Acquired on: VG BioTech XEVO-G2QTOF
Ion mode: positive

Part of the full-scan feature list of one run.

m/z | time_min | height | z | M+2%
265.162 | 7.63 | 5.3e1 | - | -
171.076 | 7.79 | 7.5e1 | - | -
169.084 | 7.97 | 3.0e2 | - | -
941.523 | 7.97 | 2.9e2 | - | -
285.183 | 7.97 | 2.1e2 | - | -
171.076 | 8.14 | 4.2e1 | - | -
171.076 | 8.15 | 4.2e1 | - | -
261.216 | 8.38 | 6.2e1 | - | -
353.269 | 8.38 | 1.1e2 | - | -
518.325 | 8.51 | 4.3e2 | - | -
518.337 | 8.53 | 3.0e2 | - | -
184.074 | 8.53 | 9.0e2 | - | -
518.316 | 8.54 | 5.4e2 | - | -
521.351 | 9.12 | 2.7e2 | - | -
520.338 | 9.12 | 1.1e3 | 1 | 10
502.334 | 9.12 | 1.1e2 | - | -
184.073 | 9.13 | 1.6e3 | 1 | -
124.997 | 9.13 | 8.5e1 | - | -
121.101 | 9.19 | 4.9e1 | - | -
354.270 | 9.20 | 6.3e1 | - | -
547.231 | 10.78 | 2.6e2 | - | -
519.242 | 10.79 | 2.7e2 | - | -
547.248 | 10.79 | 1.2e2 | - | -
609.276 | 10.80 | 2.1e2 | 1 | -
606.252 | 10.81 | 3.1e2 | - | -
446.211 | 10.81 | 1.1e2 | - | -
579.277 | 10.81 | 1.1e2 | - | -
580.259 | 10.81 | 4.8e1 | - | -
607.256 | 10.81 | 3.6e3 | 1 | -
548.247 | 10.81 | 1.4e2 | - | -
447.209 | 10.81 | 1.1e2 | - | -
447.222 | 10.82 | 9.8e1 | - | -
579.259 | 10.85 | 9.9e1 | - | -
548.228 | 10.86 | 8.6e1 | - | -
475.211 | 10.87 | 8.7e1 | - | -
519.242 | 10.88 | 8.8e1 | - | -
609.250 | 10.89 | 1.5e2 | - | -
547.232 | 10.90 | 3.6e2 | - | -
608.291 | 10.90 | 7.5e1 | - | -
548.223 | 10.91 | 1.3e2 | - | -
637.268 | 11.01 | 2.4e3 | - | -
636.261 | 11.01 | 2.6e2 | - | -
619.255 | 11.02 | 1.3e3 | - | -
531.239 | 11.06 | 3.6e2 | - | -
503.239 | 11.06 | 2.2e2 | - | -
549.241 | 11.06 | 9.4e1 | - | -
561.251 | 11.11 | 4.2e3 | - | -
563.260 | 11.11 | 3.8e2 | - | -
473.237 | 11.11 | 6.7e1 | - | -
621.272 | 11.12 | 2.8e4 | 1 | 9
475.213 | 11.12 | 2.7e2 | - | -
487.220 | 11.12 | 1.8e2 | - | -
477.229 | 11.12 | 8.6e1 | - | -
620.259 | 11.13 | 3.2e2 | - | -
473.192 | 11.13 | 6.2e1 | - | -
446.197 | 11.16 | 1.1e2 | - | -
459.215 | 11.17 | 1.4e2 | - | -
460.225 | 11.18 | 1.2e3 | - | -
491.201 | 11.18 | 7.6e1 | - | -
519.255 | 11.18 | 7.3e1 | - | -
593.275 | 11.19 | 3.2e4 | 1 | 9
533.254 | 11.19 | 4.5e3 | 1 | 7
461.230 | 11.19 | 1.0e3 | - | -
592.266 | 11.19 | 7.1e2 | - | -
505.234 | 11.19 | 3.3e2 | - | -
591.253 | 11.19 | 1.5e2 | - | -
477.259 | 11.19 | 1.3e2 | - | -
488.233 | 11.19 | 1.1e2 | - | -
506.250 | 11.19 | 4.5e1 | - | -
592.282 | 11.20 | 2.1e2 | - | -
606.282 | 11.39 | 5.1e2 | - | -
610.295 | 11.39 | 4.2e2 | - | -
607.293 | 11.40 | 3.9e4 | 1 | 10
547.271 | 11.40 | 5.5e3 | 1 | 7
459.213 | 11.40 | 2.4e2 | - | -
575.257 | 11.40 | 2.2e2 | 1 | -
434.236 | 11.40 | 1.8e2 | - | -
492.245 | 11.40 | 1.0e2 | - | -
491.239 | 11.40 | 8.9e1 | - | -
463.242 | 11.40 | 3.7e1 | - | -
460.227 | 11.42 | 8.4e2 | - | -
433.244 | 11.42 | 3.4e2 | 1 | -
447.213 | 11.42 | 2.5e2 | - | -
459.227 | 11.42 | 2.3e2 | - | -
473.240 | 11.42 | 2.0e2 | - | -
462.219 | 11.42 | 1.8e2 | - | -
549.289 | 11.42 | 1.6e2 | - | -
608.212 | 11.42 | 1.6e2 | - | -
519.264 | 11.42 | 1.5e2 | - | -
474.238 | 11.42 | 1.4e2 | - | -
445.202 | 11.42 | 1.4e2 | - | -
515.243 | 11.42 | 6.7e1 | - | -
533.256 | 11.42 | 5.8e1 | - | -
606.292 | 11.43 | 5.1e2 | - | -
446.196 | 11.43 | 8.4e1 | - | -
492.263 | 11.43 | 8.3e1 | - | -
493.265 | 11.43 | 6.4e1 | - | -
576.274 | 11.43 | 6.1e1 | - | -
550.266 | 11.43 | 5.4e1 | - | -
487.267 | 11.43 | 5.3e1 | - | -
